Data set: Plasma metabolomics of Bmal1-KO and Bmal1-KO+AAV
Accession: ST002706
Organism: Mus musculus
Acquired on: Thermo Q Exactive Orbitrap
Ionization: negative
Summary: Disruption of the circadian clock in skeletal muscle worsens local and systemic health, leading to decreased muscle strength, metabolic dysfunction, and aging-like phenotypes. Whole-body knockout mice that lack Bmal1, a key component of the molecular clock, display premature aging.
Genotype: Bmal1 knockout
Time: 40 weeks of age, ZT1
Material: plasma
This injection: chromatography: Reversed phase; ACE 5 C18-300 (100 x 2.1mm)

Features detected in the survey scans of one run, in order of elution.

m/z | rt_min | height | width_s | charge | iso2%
416.896 | 0.80 | 2.3e5 | 3 | - | -
368.002 | 0.80 | 1.9e5 | 3 | - | -
350.031 | 0.80 | 8.2e5 | 2 | - | -
207.051 | 0.80 | 6.2e5 | 5 | - | -
409.986 | 0.80 | 5.2e5 | 2 | - | -
465.948 | 0.80 | 3.3e5 | 2 | - | -
253.009 | 0.80 | 2.4e5 | 1 | - | -
590.541 | 0.80 | 2.1e5 | 1 | - | -
352.028 | 0.81 | 5.0e5 | 3 | - | -
204.004 | 0.81 | 3.8e5 | 3 | - | -
259.051 | 0.81 | 3.8e5 | 2 | - | -
423.963 | 0.81 | 3.3e5 | 2 | - | -
425.961 | 0.81 | 3.1e5 | 2 | - | -
474.854 | 0.81 | 2.6e5 | 3 | - | -
162.049 | 0.81 | 2.4e5 | 4 | - | -
141.980 | 0.81 | 2.3e5 | 2 | - | -
272.992 | 0.81 | 2.1e5 | 2 | - | -
608.512 | 0.81 | 2.0e5 | 4 | - | -
610.509 | 0.81 | 1.9e5 | 4 | - | -
398.924 | 0.81 | 1.9e5 | 3 | - | -
138.970 | 0.81 | 1.8e5 | 1 | - | -
527.899 | 0.81 | 1.7e5 | 1 | - | -
279.090 | 0.81 | 3.6e5 | 1 | - | -
342.963 | 0.81 | 2.9e5 | 3 | - | -
175.072 | 0.81 | 2.8e5 | 2 | - | -
414.899 | 0.81 | 2.5e5 | 3 | - | -
552.550 | 0.81 | 1.6e5 | 3 | - | -
502.632 | 0.81 | 1.6e5 | 2 | - | -
290.005 | 0.81 | 9.0e5 | 2 | - | -
258.056 | 0.81 | 5.7e5 | 5 | - | -
121.944 | 0.81 | 3.7e5 | 2 | - | -
120.012 | 0.81 | 3.6e5 | 2 | - | -
481.852 | 0.81 | 2.3e5 | 2 | - | -
578.561 | 0.81 | 2.1e5 | 5 | - | -
239.115 | 0.81 | 2.0e5 | 1 | - | -
250.018 | 0.81 | 1.8e5 | 2 | - | -
214.711 | 0.81 | 1.7e5 | 3 | - | -
543.875 | 0.81 | 1.7e5 | 2 | - | -
472.858 | 0.81 | 1.6e5 | 1 | - | -
164.039 | 0.82 | 6.0e5 | 2 | - | -
302.101 | 0.82 | 5.8e5 | 2 | - | -
363.938 | 0.82 | 4.1e5 | 2 | - | -
365.935 | 0.82 | 3.9e5 | 2 | - | -
407.919 | 0.82 | 2.5e5 | 2 | - | -
175.085 | 0.82 | 2.2e5 | 2 | - | -
171.006 | 0.82 | 2.1e5 | 2 | - | -
414.669 | 0.82 | 1.9e5 | 4 | - | -
465.878 | 0.82 | 1.8e5 | 2 | - | -
483.850 | 0.82 | 1.5e5 | 1 | - | -
439.868 | 0.82 | 1.4e5 | 2 | - | -
532.813 | 0.82 | 1.4e5 | 1 | - | -
220.006 | 0.82 | 1.3e5 | 1 | - | -
212.062 | 0.82 | 7.2e5 | 2 | - | -
323.078 | 0.82 | 5.7e5 | 3 | - | -
263.023 | 0.82 | 5.6e5 | 4 | - | -
154.062 | 0.82 | 5.2e5 | 7 | - | -
347.964 | 0.82 | 4.1e5 | 3 | - | -
356.940 | 0.82 | 3.4e5 | 4 | - | -
423.894 | 0.82 | 2.9e5 | 2 | - | -
354.152 | 0.82 | 2.4e5 | 2 | - | -
300.979 | 0.82 | 2.1e5 | 3 | - | -
181.061 | 0.82 | 2.1e5 | 2 | - | -
405.923 | 0.82 | 2.0e5 | 2 | - | -
400.922 | 0.82 | 2.0e5 | 4 | - | -
444.674 | 0.82 | 1.9e5 | 4 | - | -
322.083 | 0.82 | 1.7e5 | 2 | - | -
596.533 | 0.82 | 1.6e5 | 2 | - | -
379.082 | 0.82 | 1.5e5 | 2 | - | -
539.811 | 0.82 | 1.5e5 | 1 | - | -
367.932 | 0.82 | 1.4e5 | 1 | - | -
523.905 | 0.82 | 1.4e5 | 1 | - | -
479.855 | 0.82 | 1.3e5 | 2 | - | -
456.653 | 0.82 | 1.3e5 | 1 | - | -
522.600 | 0.82 | 1.2e5 | 1 | - | -
494.593 | 0.82 | 1.2e5 | 4 | - | -
71.013 | 0.82 | 8.4e5 | 3 | - | -
192.989 | 0.82 | 8.4e5 | 3 | - | -
298.981 | 0.82 | 4.2e5 | 4 | - | -
248.021 | 0.82 | 3.6e5 | 3 | - | -
276.999 | 0.82 | 3.5e5 | 3 | - | -
185.056 | 0.82 | 3.3e5 | 4 | - | -
305.980 | 0.82 | 3.3e5 | 3 | - | -
272.054 | 0.82 | 3.1e5 | 3 | - | -
201.053 | 0.82 | 2.6e5 | 2 | - | -
315.094 | 0.82 | 2.5e5 | 2 | - | -
90.027 | 0.82 | 2.0e5 | 5 | - | -
520.603 | 0.82 | 1.6e5 | 3 | - | -
212.022 | 0.82 | 1.6e5 | 2 | - | -
351.958 | 0.82 | 1.4e5 | 2 | - | -
120.928 | 0.82 | 1.4e5 | 2 | - | -
425.891 | 0.82 | 1.3e5 | 2 | - | -
178.886 | 0.82 | 1.3e5 | 2 | - | -
469.943 | 0.82 | 1.3e5 | 2 | - | -
458.880 | 0.82 | 1.2e5 | 2 | - | -
844.342 | 0.82 | 1.1e5 | 1 | - | -
381.909 | 0.82 | 1.1e5 | 2 | - | -
274.050 | 0.82 | 1.1e5 | 2 | - | -
225.049 | 0.83 | 8.9e5 | 5 | - | -
234.044 | 0.83 | 7.8e5 | 3 | - | -
340.966 | 0.83 | 3.9e5 | 3 | - | -
